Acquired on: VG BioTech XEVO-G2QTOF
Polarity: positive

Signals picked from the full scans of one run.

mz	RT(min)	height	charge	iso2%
176.956	12.89	4.0e2	-	-
153.981	12.89	5.3e2	-	-
299.912	12.89	5.2e2	-	-
529.809	12.89	3.7e2	-	-
159.948	12.89	3.6e2	-	-
200.976	12.89	6.4e2	-	-
175.952	12.89	4.1e2	-	-
160.948	12.89	4.0e2	-	-
117.935	12.89	3.8e2	-	-
167.996	12.89	3.3e2	-	-
512.821	12.90	5.9e2	1	-
112.519	12.90	3.6e2	-	-
320.877	12.90	5.7e2	1	-
112.956	12.90	4.3e2	-	-
206.432	12.90	3.1e2	-	-
204.970	12.90	2.8e2	-	-
144.982	12.90	2.8e2	-	-
224.988	12.90	2.9e2	-	-
304.887	12.90	3.5e2	-	-
197.982	12.90	3.6e2	-	-
156.989	12.90	3.0e2	-	-
127.458	12.91	3.0e2	-	-
153.010	12.91	2.8e2	-	-
149.956	12.91	6.2e2	-	-
111.969	12.91	2.9e2	-	-
195.994	12.91	5.7e2	-	-
138.995	12.91	3.4e2	-	-
158.006	12.91	3.8e2	-	-
282.911	12.91	3.2e2	-	-
146.973	12.92	4.9e2	-	-
112.518	12.92	3.9e2	-	-
303.886	12.92	4.8e2	-	-
167.999	12.92	3.8e2	-	-
186.987	12.92	3.1e2	-	-
158.002	12.92	4.6e2	-	-
139.987	12.92	4.8e2	-	-
149.986	12.92	4.2e2	-	-
155.992	12.92	3.9e2	-	-
276.898	12.92	3.2e2	-	-
408.789	12.93	3.4e2	-	-
271.892	12.93	2.8e2	-	-
299.914	12.93	3.7e2	-	-
241.885	12.93	3.3e2	-	-
303.882	12.93	5.8e2	-	-
176.973	12.93	3.6e2	-	-
512.827	12.93	3.3e2	-	-
137.964	12.94	3.7e2	-	-
363.791	12.94	3.5e2	-	-
152.993	12.94	2.8e2	-	-
149.954	12.94	5.1e2	-	-
172.959	12.94	3.2e2	-	-
111.522	12.94	6.7e2	-	-
259.893	12.94	4.4e2	-	-
453.781	12.94	2.8e2	-	-
131.969	12.94	3.2e2	-	-
130.009	12.94	3.0e2	-	-
138.992	12.95	4.1e2	-	-
206.432	12.95	3.3e2	-	-
143.959	12.95	5.8e2	-	-
111.985	12.95	4.6e2	-	-
156.991	12.95	2.8e2	-	-
149.958	12.95	3.8e2	-	-
115.962	12.95	3.2e2	-	-
146.975	12.96	4.0e2	-	-
206.435	12.96	3.6e2	-	-
127.965	12.96	3.4e2	-	-
300.902	12.96	3.0e2	-	-
176.972	12.96	4.0e2	-	-
187.958	12.96	3.6e2	-	-
148.472	12.96	5.9e2	-	-
137.963	12.96	3.3e2	-	-
117.935	12.96	3.0e2	-	-
114.969	12.96	4.0e2	-	-
241.884	12.96	3.6e2	-	-
285.891	12.96	3.4e2	-	-
299.910	12.96	3.6e2	-	-
158.005	12.97	4.3e2	-	-
186.981	12.97	4.8e2	-	-
111.967	12.97	3.8e2	-	-
140.996	12.97	3.2e2	-	-
114.964	12.97	2.8e2	-	-
363.790	12.97	2.8e2	-	-
145.933	12.97	5.8e2	-	-
246.863	12.97	5.3e2	-	-
137.965	12.97	3.1e2	-	-
299.918	12.97	3.0e2	-	-
155.995	12.98	2.9e2	-	-
180.988	12.98	4.7e2	-	-
155.991	12.98	3.0e2	-	-
195.994	12.98	5.8e2	-	-
145.930	12.98	4.3e2	-	-
111.523	12.98	3.4e2	-	-
109.522	12.98	3.1e2	-	-
168.484	12.98	2.7e2	-	-
117.937	12.98	3.3e2	-	-
152.995	12.99	2.8e2	-	-
299.913	12.99	3.6e2	-	-
139.986	12.99	2.9e2	-	-
259.895	12.99	3.1e2	-	-
184.961	12.99	2.8e2	-	-
154.967	12.99	5.9e2	-	-
169.974	12.99	5.6e2	-	-
206.436	12.99	4.2e2	-	-
304.892	12.99	4.0e2	-	-
180.992	13.00	4.0e2	-	-
512.819	13.00	2.8e2	-	-
139.989	13.00	5.2e2	-	-
130.009	13.00	3.4e2	-	-
180.988	13.00	4.3e2	-	-
176.975	13.00	3.1e2	-	-
304.887	13.01	3.3e2	-	-
200.996	13.02	4.8e2	-	-
158.004	13.02	4.5e2	-	-
176.972	13.02	3.8e2	-	-
109.025	13.02	5.0e2	-	-
111.969	13.02	3.0e2	-	-
200.993	13.03	4.1e2	-	-
183.993	13.03	4.7e2	-	-
154.969	13.03	4.7e2	1	-
275.890	13.03	2.7e2	-	-
184.965	13.03	2.9e2	-	-
304.894	13.03	2.8e2	-	-
223.989	13.04	3.6e2	-	-
186.985	13.04	3.6e2	-	-
114.967	13.04	3.3e2	-	-
182.960	13.05	4.9e2	-	-
139.966	13.05	4.4e2	-	-
182.963	13.05	6.6e2	-	-
200.995	13.05	4.0e2	-	-
145.929	13.05	3.3e2	-	-
111.968	13.05	2.9e2	-	-
154.967	13.05	5.7e2	-	-
143.963	13.05	3.5e2	-	-
303.883	13.06	3.0e2	-	-
186.982	13.06	3.1e2	-	-
112.018	13.07	6.4e2	-	-
145.931	13.07	3.7e2	-	-
117.935	13.07	3.5e2	-	-
183.988	13.07	4.2e2	-	-
142.964	13.08	5.0e2	-	-
154.968	13.08	4.2e2	-	-
126.974	13.08	4.4e2	-	-
241.883	13.08	2.9e2	-	-
143.962	13.09	3.9e2	-	-
276.897	13.09	3.0e2	-	-
258.889	13.09	5.3e2	-	-
201.001	13.09	3.0e2	-	-
195.994	13.09	2.8e2	-	-
109.025	13.09	3.8e2	-	-
147.969	13.10	5.7e2	-	-
126.971	13.10	3.5e2	-	-
287.886	13.10	3.4e2	-	-
193.932	13.10	4.3e2	-	-
145.931	13.10	3.5e2	-	-
112.019	13.12	5.5e2	-	-
142.962	13.12	5.6e2	-	-
182.962	13.13	4.8e2	-	-
110.520	13.13	5.1e2	-	-
114.967	13.14	3.0e2	-	-
200.996	13.14	3.0e2	1	-
236.941	13.14	2.8e2	-	-
258.884	13.14	4.7e2	-	-
147.973	13.14	4.4e2	-	-
184.985	13.14	4.1e2	-	-
154.968	13.14	3.8e2	-	-
199.986	13.14	3.1e2	-	-
169.980	13.15	2.9e2	-	-
200.999	13.15	3.3e2	-	-
147.970	13.15	2.8e2	-	-
200.988	13.16	3.1e2	-	-
199.989	13.16	4.4e2	-	-
176.973	13.16	3.8e2	-	-
159.961	13.16	3.2e2	-	-
147.974	13.16	3.0e2	-	-
117.934	13.16	3.0e2	-	-
139.966	13.17	4.6e2	-	-
258.891	13.18	4.3e2	-	-
176.971	13.18	3.0e2	-	-
169.978	13.18	3.0e2	-	-
158.004	13.18	4.1e2	-	-
154.991	13.19	6.3e2	-	-
182.962	13.19	5.1e2	-	-
143.960	13.20	4.8e2	-	-
117.936	13.20	3.2e2	-	-
193.931	13.20	2.9e2	-	-
200.995	13.20	2.8e2	-	-
139.963	13.20	5.0e2	-	-
236.939	13.20	2.9e2	-	-
182.966	13.22	4.4e2	-	-
112.018	13.22	3.2e2	-	-
182.963	13.22	4.2e2	1	27
154.968	13.22	5.0e2	-	-
258.889	13.23	3.7e2	-	-
193.927	13.23	3.1e2	-	-
156.966	13.23	2.9e2	-	-
142.961	13.24	4.5e2	-	-
143.957	13.25	3.0e2	-	-
143.961	13.25	4.0e2	-	-
182.963	13.26	4.9e2	-	-
112.018	13.26	2.8e2	-	-
156.968	13.26	3.2e2	-	-
135.947	13.26	2.8e2	-	-
154.993	13.26	4.1e2	-	-
154.989	13.27	3.4e2	-	-
117.935	13.29	3.8e2	-	-
142.960	13.29	6.8e2	-	-
145.934	13.29	3.5e2	-	-
139.964	13.30	4.7e2	-	-
154.969	13.30	3.5e2	-	-
145.930	13.30	3.6e2	-	-
158.002	13.30	3.6e2	-	-
184.986	13.31	3.4e2	-	-
143.964	13.32	2.9e2	-	-
143.957	13.33	4.4e2	-	-
128.953	13.33	2.8e2	-	-
145.930	13.33	3.4e2	-	-
184.988	13.33	3.5e2	-	-
126.972	13.34	2.9e2	-	-
154.969	13.35	2.7e2	-	-
158.005	13.36	3.9e2	-	-
184.987	13.37	3.5e2	-	-
128.951	13.37	5.0e2	-	-
156.966	13.40	3.1e2	-	-
193.927	13.40	2.8e2	-	-
128.952	13.41	4.7e2	-	-
163.941	13.41	3.7e2	-	-
182.965	13.41	2.8e2	-	-
139.963	13.42	4.0e2	-	-
182.962	13.42	3.5e2	-	-
145.930	13.43	3.2e2	-	-
142.961	13.43	4.6e2	-	-
130.970	13.45	2.9e2	-	-
143.961	13.45	4.6e2	-	-
176.971	13.45	2.8e2	-	-
184.986	13.46	3.1e2	-	-
139.963	13.47	4.6e2	-	-
182.964	13.48	2.8e2	-	-
117.936	13.49	2.9e2	-	-
118.945	13.51	4.2e2	-	-
145.931	13.51	3.6e2	-	-
145.929	13.51	2.8e2	-	-
193.929	13.52	3.0e2	-	-
118.940	13.52	3.0e2	-	-
176.973	13.52	2.8e2	-	-
163.938	13.53	3.3e2	-	-
142.959	13.54	4.1e2	-	-
184.986	13.55	2.8e2	-	-
130.964	13.55	3.8e2	-	-
176.973	13.55	3.4e2	-	-
258.887	13.56	2.9e2	-	-
128.951	13.56	3.9e2	-	-
163.942	13.56	3.2e2	1	-
142.963	13.57	3.0e2	-	-
154.966	13.59	2.8e2	-	-
139.964	13.59	4.2e2	-	-
154.966	13.60	3.0e2	-	-
158.003	13.60	3.0e2	-	-
163.940	13.61	3.8e2	-	-
142.960	13.61	4.1e2	-	-
145.930	13.61	3.4e2	-	-
117.935	13.62	3.2e2	-	-
130.966	13.63	4.1e2	-	-
135.947	13.63	4.8e2	-	-
182.964	13.63	3.0e2	-	-
163.941	13.65	3.4e2	-	-
128.950	13.66	3.7e2	-	-
145.932	13.68	2.7e2	-	-
117.935	13.69	3.4e2	-	-
176.972	13.72	4.0e2	-	-
145.930	13.72	3.9e2	-	-
118.942	13.73	5.0e2	-	-
130.967	13.73	4.0e2	-	-
163.939	13.73	3.0e2	-	-
176.969	13.73	2.9e2	-	-
117.935	13.73	2.9e2	-	-
142.959	13.74	3.3e2	-	-
182.982	13.74	2.8e2	-	-
128.952	13.75	3.9e2	-	-
182.985	13.75	4.6e2	-	-
130.968	13.76	2.8e2	-	-
186.953	13.77	4.2e2	-	-
184.985	13.78	3.0e2	-	-
182.981	13.78	3.3e2	-	-
135.945	13.78	5.2e2	-	-
163.939	13.79	4.1e2	-	-
118.942	13.79	5.4e2	-	-
128.950	13.80	4.2e2	-	-
128.953	13.81	3.0e2	-	-
139.963	13.81	3.6e2	-	-
113.963	13.83	5.7e2	-	-
182.985	13.83	3.9e2	-	-
145.932	13.83	2.8e2	-	-
145.929	13.84	3.0e2	-	-
163.941	13.85	3.7e2	1	-
182.988	13.86	3.0e2	-	-
186.954	13.86	4.6e2	-	-
128.951	13.86	3.0e2	-	-
118.945	13.87	3.7e2	-	-
139.963	13.87	4.1e2	-	-
142.963	13.87	2.7e2	-	-
159.974	13.87	3.4e2	-	-
182.984	13.90	2.8e2	1	-
142.961	13.92	2.8e2	-	-
128.950	13.93	3.1e2	-	-
145.931	13.94	2.8e2	-	-
130.965	13.95	3.5e2	-	-
143.959	13.95	4.2e2	-	-
182.985	13.96	3.0e2	-	-
145.928	13.97	2.9e2	-	-
163.936	13.98	2.9e2	-	-
117.934	13.98	3.6e2	-	-
176.975	13.99	2.9e2	-	-
118.941	14.02	4.9e2	-	-
176.973	14.03	3.5e2	-	-
117.934	14.03	3.4e2	-	-
143.957	14.04	3.0e2	-	-
161.970	14.04	2.9e2	-	-
163.940	14.05	4.5e2	-	-
145.928	14.05	3.3e2	-	-
143.957	14.07	3.0e2	-	-
113.963	14.08	4.0e2	-	-
118.940	14.08	4.6e2	-	-
130.966	14.08	3.9e2	-	-
145.931	14.08	3.3e2	-	-
118.943	14.09	3.9e2	-	-
143.958	14.09	3.2e2	-	-
135.945	14.10	6.3e2	-	-
128.950	14.11	3.6e2	-	-
117.937	14.12	2.9e2	-	-
176.972	14.14	3.9e2	-	-
113.964	14.15	3.6e2	-	-
163.944	14.15	2.8e2	-	-
142.962	14.16	2.8e2	-	-
128.951	14.17	3.7e2	-	-
130.965	14.17	3.5e2	-	-
130.968	14.17	4.3e2	-	-
113.966	14.17	4.3e2	-	-
143.960	14.18	3.5e2	-	-
118.942	14.19	3.6e2	-	-
163.942	14.19	3.4e2	-	-
145.931	14.22	2.8e2	-	-
182.985	14.23	3.2e2	-	-
176.970	14.23	3.0e2	-	-
159.966	14.24	4.2e2	-	-
163.940	14.24	4.7e2	-	-
143.962	14.25	3.8e2	-	-
176.968	14.27	2.7e2	-	-
117.935	14.27	3.1e2	-	-
113.964	14.28	3.9e2	-	-
143.960	14.28	3.7e2	-	-
130.968	14.31	3.7e2	-	-
128.951	14.31	3.4e2	-	-
163.943	14.32	3.2e2	-	-
182.985	14.32	3.3e2	-	-
186.958	14.32	5.7e2	-	-
176.973	14.32	4.7e2	-	-
186.955	14.34	6.5e2	-	-
159.970	14.34	4.8e2	-	-
163.940	14.35	4.7e2	-	-
182.982	14.36	3.0e2	-	-
176.972	14.36	2.9e2	-	-
128.951	14.37	3.3e2	-	-
159.968	14.40	6.5e2	-	-
145.928	14.40	3.2e2	-	-
130.966	14.40	3.6e2	-	-
118.943	14.40	3.1e2	-	-
176.972	14.42	3.8e2	-	-
145.928	14.43	2.9e2	-	-
182.986	14.46	2.7e2	-	-
159.963	14.46	3.0e2	-	-
130.966	14.47	3.9e2	1	-
145.928	14.47	2.8e2	-	-
176.972	14.49	2.8e2	-	-
143.960	14.49	3.6e2	-	-
113.964	14.50	3.7e2	-	-
145.930	14.51	2.8e2	-	-
117.936	14.52	2.7e2	-	-
128.949	14.53	3.2e2	-	-
128.952	14.56	3.6e2	-	-
117.938	14.56	3.6e2	-	-
176.973	14.56	3.4e2	-	-
135.945	14.57	4.4e2	-	-
143.960	14.57	3.8e2	-	-
186.960	14.58	6.2e2	1	-
163.940	14.59	4.4e2	1	-
128.950	14.60	3.5e2	-	-
159.966	14.60	4.9e2	1	25
143.958	14.60	3.5e2	-	-
176.972	14.61	2.9e2	-	-
117.935	14.61	3.9e2	-	-
128.951	14.61	3.2e2	-	-
113.964	14.62	4.3e2	-	-
135.948	14.63	4.0e2	-	-
130.967	14.63	3.9e2	-	-
182.984	14.63	3.3e2	-	-
143.960	14.64	3.0e2	-	-
135.945	14.65	4.2e2	-	-
163.940	14.67	4.2e2	-	-
130.966	14.67	4.1e2	-	-
145.929	14.68	4.2e2	-	-
